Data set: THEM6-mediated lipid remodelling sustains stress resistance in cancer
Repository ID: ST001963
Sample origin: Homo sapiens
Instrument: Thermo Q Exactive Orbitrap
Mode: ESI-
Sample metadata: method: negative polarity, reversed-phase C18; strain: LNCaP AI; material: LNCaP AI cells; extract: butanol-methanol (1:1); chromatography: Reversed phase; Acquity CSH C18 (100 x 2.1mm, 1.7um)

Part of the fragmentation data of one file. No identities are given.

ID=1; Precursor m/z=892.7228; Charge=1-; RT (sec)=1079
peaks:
{78.9585, 17}
{96.9698, 100}
{146.8502, 11}
{176.9354, 21}
{194.9474, 28}
{198.9182, 46}
{216.9271, 18}
{544.7585, 25}
{580.7771, 20}
{598.7875, 27}

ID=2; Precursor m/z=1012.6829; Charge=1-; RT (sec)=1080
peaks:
{70.9115, 16}
{78.9586, 30}
{96.9697, 100}
{198.9174, 30}
{216.9294, 19}
{312.2840, 17}
{461.1772, 20}
{484.2916, 21}
{584.7550, 23}
{602.7617, 27}

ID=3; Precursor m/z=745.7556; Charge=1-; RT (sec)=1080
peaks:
{56.9216, 6}
{58.9728, 7}
{65.9920, 6}
{78.9588, 17}
{96.9696, 100}
{176.9360, 27}
{194.9464, 11}
{198.9181, 32}
{216.9288, 28}
{329.2795, 8}
{366.7073, 9}
{393.4266, 8}

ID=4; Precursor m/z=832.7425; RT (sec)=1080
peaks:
{78.9589, 11}
{96.9697, 100}
{176.9361, 21}
{194.9466, 59}
{198.9180, 22}
{216.9286, 26}
{279.9261, 11}
{451.6938, 15}
{549.3960, 13}
{664.4873, 14}
{754.2598, 15}
{786.8152, 14}

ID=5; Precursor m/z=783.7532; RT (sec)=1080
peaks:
{78.9586, 9}
{96.9696, 100}
{176.9361, 31}
{194.9471, 42}
{216.9296, 13}

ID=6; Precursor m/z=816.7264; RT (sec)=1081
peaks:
{78.9587, 15}
{96.9696, 100}
{136.9566, 15}
{176.9353, 16}
{198.9180, 31}
{216.9282, 19}
{281.0825, 14}
{541.7335, 15}
{566.7374, 58}
{602.7612, 22}
{766.8745, 14}

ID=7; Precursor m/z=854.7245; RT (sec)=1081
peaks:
{78.9588, 16}
{96.9699, 100}
{135.1363, 12}
{176.9359, 22}
{198.9178, 28}
{216.9283, 29}
{235.2368, 12}
{296.2935, 13}
{620.8334, 14}

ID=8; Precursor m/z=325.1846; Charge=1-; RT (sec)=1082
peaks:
{107.0039, 2}
{183.0119, 2}
{235.0101, 2}
{325.1845, 100}

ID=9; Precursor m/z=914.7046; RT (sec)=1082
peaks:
{78.9587, 24}
{85.0204, 13}
{96.9699, 100}
{111.0198, 11}
{194.9474, 12}
{198.9179, 60}
{216.9282, 44}
{223.9756, 13}
{224.2526, 11}
{417.9166, 16}
{438.8267, 19}
{566.7400, 47}
{584.7543, 33}
{602.7589, 24}
{620.7673, 16}
{649.6371, 13}
{664.7199, 18}

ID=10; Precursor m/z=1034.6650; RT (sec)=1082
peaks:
{96.9696, 100}
{198.9189, 23}
{216.9276, 32}
{287.9806, 25}
{299.0961, 23}
{324.7854, 22}
{408.4938, 24}
{487.4994, 28}
{668.6832, 47}
{686.6965, 29}
{729.8712, 25}
{898.8295, 26}

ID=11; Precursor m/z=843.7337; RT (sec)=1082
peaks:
{78.9588, 27}
{96.9696, 100}
{176.9364, 59}
{181.1526, 13}
{194.9468, 26}
{198.9180, 58}
{216.9279, 23}
{283.0798, 15}
{532.8645, 13}
{535.6627, 13}
{551.7978, 14}
{594.8698, 14}
{681.1445, 13}

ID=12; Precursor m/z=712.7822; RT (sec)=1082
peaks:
{78.9586, 12}
{80.9863, 8}
{96.9696, 100}
{176.9362, 43}
{194.9472, 62}
{216.9281, 15}
{224.9416, 9}
{267.1175, 8}
{316.9695, 10}
{424.1011, 13}
{531.1794, 11}

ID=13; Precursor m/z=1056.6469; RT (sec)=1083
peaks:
{73.8913, 53}
{78.9587, 100}
{96.9697, 63}
{160.8313, 58}
{176.9363, 64}
{189.9229, 68}
{246.1500, 61}
{252.0187, 58}
{263.2489, 63}
{890.8990, 74}
{1050.0302, 72}

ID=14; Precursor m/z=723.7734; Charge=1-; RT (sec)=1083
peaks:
{55.9349, 6}
{65.9015, 8}
{78.9589, 20}
{96.9698, 100}
{138.9077, 9}
{176.9361, 51}
{194.9467, 48}
{198.9189, 9}
{375.7681, 9}
{427.1816, 9}
{508.5141, 10}

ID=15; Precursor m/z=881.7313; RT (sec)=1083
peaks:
{96.9693, 100}
{176.9361, 58}
{194.9466, 58}
{198.9179, 18}
{710.0831, 14}
{805.8741, 14}

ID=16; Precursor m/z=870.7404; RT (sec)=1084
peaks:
{78.9589, 18}
{96.9695, 88}
{148.8332, 15}
{176.9364, 100}
{194.9465, 91}
{329.6949, 15}
{442.8077, 21}
{478.8309, 31}
{539.8474, 18}
{543.5660, 18}
{576.8027, 25}
{595.2445, 19}
{732.8923, 18}
{838.0320, 21}

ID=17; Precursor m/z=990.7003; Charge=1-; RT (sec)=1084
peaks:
{78.9586, 25}
{96.9699, 85}
{116.1003, 19}
{176.9360, 94}
{194.9467, 76}
{216.9273, 28}
{280.0948, 21}
{484.4496, 20}
{500.8120, 24}
{537.7991, 22}
{598.7876, 100}
{647.7866, 23}
{696.7581, 22}

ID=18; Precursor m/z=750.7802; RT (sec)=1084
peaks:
{69.0519, 9}
{85.0659, 10}
{96.9697, 62}
{176.9356, 15}
{194.9470, 56}
{216.9288, 20}
{323.2639, 11}
{336.8883, 14}
{338.1259, 12}
{353.9026, 12}
{402.8165, 14}
{420.8248, 22}
{438.8372, 24}
{456.8472, 100}
{573.1202, 12}
{684.5645, 11}
{691.3341, 13}

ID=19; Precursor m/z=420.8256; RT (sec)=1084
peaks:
{70.0923, 77}
{80.9648, 88}
{216.9475, 92}
{264.7889, 84}
{359.2007, 100}

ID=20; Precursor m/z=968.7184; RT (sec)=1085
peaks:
{75.1100, 12}
{96.9696, 66}
{164.8447, 12}
{176.9358, 59}
{194.9467, 100}
{460.8144, 15}
{473.2301, 13}
{576.8054, 48}
{611.9044, 15}

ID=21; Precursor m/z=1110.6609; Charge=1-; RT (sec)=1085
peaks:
{96.9694, 100}
{111.0099, 50}
{152.9258, 46}
{176.9359, 65}
{198.9187, 70}
{208.8821, 61}
{303.9771, 52}
{316.1285, 51}
{343.8803, 54}
{368.2063, 55}
{393.0558, 63}
{609.4903, 58}
{660.7580, 55}
{718.7459, 67}
{837.6582, 64}
{892.0689, 55}

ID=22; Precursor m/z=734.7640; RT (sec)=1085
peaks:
{78.9588, 10}
{96.9696, 100}
{150.9753, 8}
{176.9359, 44}
{194.9474, 36}
{198.9183, 11}
{205.0477, 9}
{216.9286, 11}
{344.3050, 9}
{374.2923, 9}

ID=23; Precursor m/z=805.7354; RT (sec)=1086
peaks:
{58.9879, 11}
{96.9697, 100}
{131.8485, 16}
{138.9843, 15}
{140.9300, 14}
{171.1190, 14}
{194.9457, 16}
{198.9184, 26}
{216.9287, 23}
{390.4595, 16}
{703.0432, 17}

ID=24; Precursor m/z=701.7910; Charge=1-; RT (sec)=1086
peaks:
{55.0608, 8}
{96.9696, 100}
{176.9361, 46}
{194.9470, 90}
{216.9292, 39}
{349.7679, 10}
{359.8736, 10}
{517.0059, 11}
{579.6309, 10}

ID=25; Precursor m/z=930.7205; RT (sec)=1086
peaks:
{96.9696, 100}
{169.0034, 17}
{176.9363, 86}
{194.9468, 93}
{216.9295, 26}
{299.9701, 18}
{311.3489, 21}
{336.6512, 16}
{541.9748, 20}

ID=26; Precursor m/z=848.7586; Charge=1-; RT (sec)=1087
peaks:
{67.0599, 13}
{78.9589, 14}
{96.9698, 24}
{176.9366, 20}
{194.9465, 92}
{216.9286, 18}
{420.8282, 18}
{456.8447, 100}
{640.4507, 15}

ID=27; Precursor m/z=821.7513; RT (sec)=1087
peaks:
{78.9586, 14}
{96.9698, 100}
{103.8982, 15}
{176.9363, 75}
{182.9015, 18}
{194.9470, 87}
{216.9280, 18}
{372.9768, 16}

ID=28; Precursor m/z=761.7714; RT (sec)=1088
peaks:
{78.9587, 13}
{95.0439, 9}
{96.9698, 67}
{135.0445, 9}
{176.9361, 56}
{194.9465, 100}
{216.9297, 13}
{320.7619, 9}
{368.1841, 9}

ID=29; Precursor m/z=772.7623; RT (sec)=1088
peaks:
{54.0802, 4}
{78.9589, 5}
{96.9697, 49}
{132.8343, 5}
{176.9366, 33}
{194.9469, 27}
{216.9279, 10}
{318.8755, 9}
{424.7968, 36}
{432.0137, 5}
{442.8090, 100}
{458.0786, 6}
{460.8166, 67}
{478.8305, 52}
{522.7715, 25}
{524.3544, 6}
{540.7872, 10}
{558.7947, 11}
{576.8042, 26}
{717.9740, 6}

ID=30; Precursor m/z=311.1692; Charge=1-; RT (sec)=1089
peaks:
{73.9742, 1}
{183.0127, 2}
{311.1690, 100}

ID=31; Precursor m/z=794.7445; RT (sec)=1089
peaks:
{78.9586, 16}
{95.0767, 11}
{96.1291, 13}
{96.9698, 100}
{112.8892, 13}
{176.9359, 19}
{194.9473, 29}
{198.9190, 15}
{216.9282, 55}
{442.8064, 18}
{459.8294, 15}
{464.7892, 48}
{526.7448, 57}
{544.7550, 84}
{562.7646, 28}
{580.7786, 65}
{598.7928, 23}
{700.2592, 13}

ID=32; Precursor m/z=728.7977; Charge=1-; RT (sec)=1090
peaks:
{96.9696, 26}
{108.8859, 11}
{120.0250, 12}
{176.9365, 29}
{189.9191, 12}
{194.9467, 65}
{318.8772, 75}
{331.0013, 15}
{336.8880, 100}
{371.1925, 12}
{434.8643, 51}
{647.4555, 15}

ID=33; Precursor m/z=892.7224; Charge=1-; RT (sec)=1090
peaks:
{96.9695, 87}
{155.9831, 12}
{176.9364, 26}
{194.9468, 22}
{216.9281, 28}
{312.1669, 15}
{341.1656, 14}
{391.4667, 18}
{464.7926, 18}
{500.8163, 15}
{544.7566, 69}
{580.7760, 66}
{598.7854, 100}
{850.7440, 16}

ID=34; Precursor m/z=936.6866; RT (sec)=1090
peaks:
{78.9586, 33}
{83.0675, 26}
{96.9697, 100}
{110.1064, 33}
{170.1972, 27}
{176.9369, 26}
{224.7926, 24}
{298.7812, 27}
{313.0775, 32}
{357.8545, 25}
{567.4755, 30}
{641.3900, 32}
{686.7022, 36}

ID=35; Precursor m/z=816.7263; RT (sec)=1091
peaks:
{57.9753, 13}
{78.9587, 56}
{96.9696, 100}
{180.1969, 13}
{182.8948, 14}
{194.9478, 18}
{198.9180, 18}
{271.0104, 16}
{419.7079, 16}
{544.4992, 17}
{565.0829, 17}
{566.7399, 28}
{584.7528, 20}
{644.3473, 20}

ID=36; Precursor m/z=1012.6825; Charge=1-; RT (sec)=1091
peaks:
{78.9586, 23}
{96.9694, 100}
{194.9455, 25}
{239.2257, 23}
{251.8095, 24}
{278.7737, 25}
{292.8010, 24}
{566.7416, 38}
{620.7657, 34}
{829.8526, 29}

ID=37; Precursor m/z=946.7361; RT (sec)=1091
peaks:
{96.8967, 14}
{96.9698, 27}
{137.0267, 14}
{176.9361, 16}
{186.8454, 13}
{194.9466, 58}
{258.7700, 13}
{456.8459, 100}
{554.8286, 19}

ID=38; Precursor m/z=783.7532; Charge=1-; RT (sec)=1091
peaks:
{73.9413, 10}
{78.9590, 14}
{96.9696, 100}
{176.9364, 23}
{194.9465, 42}
{198.9187, 11}
{216.9280, 18}
{239.8766, 10}
{389.0736, 11}
{683.2940, 11}

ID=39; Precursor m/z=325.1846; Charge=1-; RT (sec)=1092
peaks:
{57.0468, 2}
{156.1079, 3}
{185.8997, 2}
{193.0685, 2}
{208.7829, 3}
{325.1848, 100}

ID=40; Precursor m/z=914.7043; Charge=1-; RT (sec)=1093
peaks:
{78.9588, 17}
{96.9695, 100}
{158.9252, 18}
{194.9464, 29}
{198.9183, 39}
{216.9276, 27}
{488.0510, 17}
{566.7353, 64}
{602.7645, 35}
{664.7164, 25}

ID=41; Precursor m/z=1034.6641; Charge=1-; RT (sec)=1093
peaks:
{78.9588, 57}
{96.9696, 56}
{181.8576, 38}
{283.8402, 45}
{489.0515, 49}
{605.9215, 48}
{668.6862, 100}
{722.7208, 50}
{740.7355, 88}

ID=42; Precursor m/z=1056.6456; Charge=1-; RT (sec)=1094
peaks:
{78.9586, 71}
{96.9696, 100}
{410.6955, 58}
{858.1812, 62}

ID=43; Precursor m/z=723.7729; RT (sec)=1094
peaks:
{54.9018, 12}
{78.9586, 23}
{96.9696, 100}
{176.9361, 64}
{194.9464, 73}
{451.7587, 19}

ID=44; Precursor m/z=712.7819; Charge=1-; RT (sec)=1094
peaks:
{78.9586, 10}
{96.9696, 100}
{176.9362, 63}
{194.9470, 53}
{205.9983, 10}
{216.9281, 14}
{310.1933, 11}
{363.4098, 13}
{542.7051, 10}
{547.2589, 11}
{551.4891, 12}

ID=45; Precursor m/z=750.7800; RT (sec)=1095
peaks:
{78.9584, 4}
{96.9696, 26}
{146.1083, 4}
{176.9359, 18}
{194.9466, 26}
{198.9179, 9}
{216.9280, 30}
{300.8682, 5}
{318.8773, 8}
{336.8882, 7}
{402.8152, 24}
{420.8251, 64}
{438.8371, 54}
{456.8466, 100}

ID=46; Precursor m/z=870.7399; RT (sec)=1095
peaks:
{69.0885, 16}
{176.9370, 34}
{190.9185, 18}
{194.9472, 70}
{306.1547, 21}
{424.7969, 20}
{442.8090, 43}
{460.8157, 86}
{478.8271, 95}
{558.7964, 28}
{576.8073, 100}
{603.7305, 23}
{676.0485, 25}

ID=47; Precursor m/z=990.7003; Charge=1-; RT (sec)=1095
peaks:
{78.9589, 23}
{96.9699, 81}
{194.9463, 38}
{216.9299, 21}
{526.7463, 26}
{551.3510, 28}
{562.7643, 45}
{598.7869, 100}

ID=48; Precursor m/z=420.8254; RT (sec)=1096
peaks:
{73.0208, 64}
{80.9650, 100}
{90.0241, 63}
{104.0009, 67}
{133.9077, 73}
{184.7773, 67}
{252.0765, 71}
{328.9888, 73}
{393.3905, 66}

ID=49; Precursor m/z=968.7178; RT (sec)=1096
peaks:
{73.0013, 24}
{78.9586, 33}
{96.9697, 55}
{99.1059, 21}
{194.9465, 100}
{354.1948, 26}
{442.8042, 35}
{460.8195, 43}
{478.8293, 54}
{522.0959, 27}
{576.8108, 40}

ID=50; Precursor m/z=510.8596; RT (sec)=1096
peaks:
{79.9306, 6}
{116.8994, 6}
{116.9425, 5}
{116.9640, 6}
{196.9901, 5}
{198.9187, 19}
{216.9281, 100}
{295.0927, 5}
{314.9053, 23}
{407.2676, 5}

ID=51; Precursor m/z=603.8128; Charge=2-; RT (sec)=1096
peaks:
{91.3169, 13}
{96.9696, 100}
{105.6665, 7}
{118.9055, 7}
{176.9361, 45}
{194.9468, 53}
{211.9198, 6}
{213.3609, 6}
{216.9285, 16}
{259.6093, 7}
{526.7447, 9}
{566.7352, 29}
{584.7485, 14}
{620.7654, 8}
{664.7180, 10}
{718.7500, 37}
{881.5408, 9}
{891.0154, 8}
{945.8596, 8}
{1078.3291, 11}
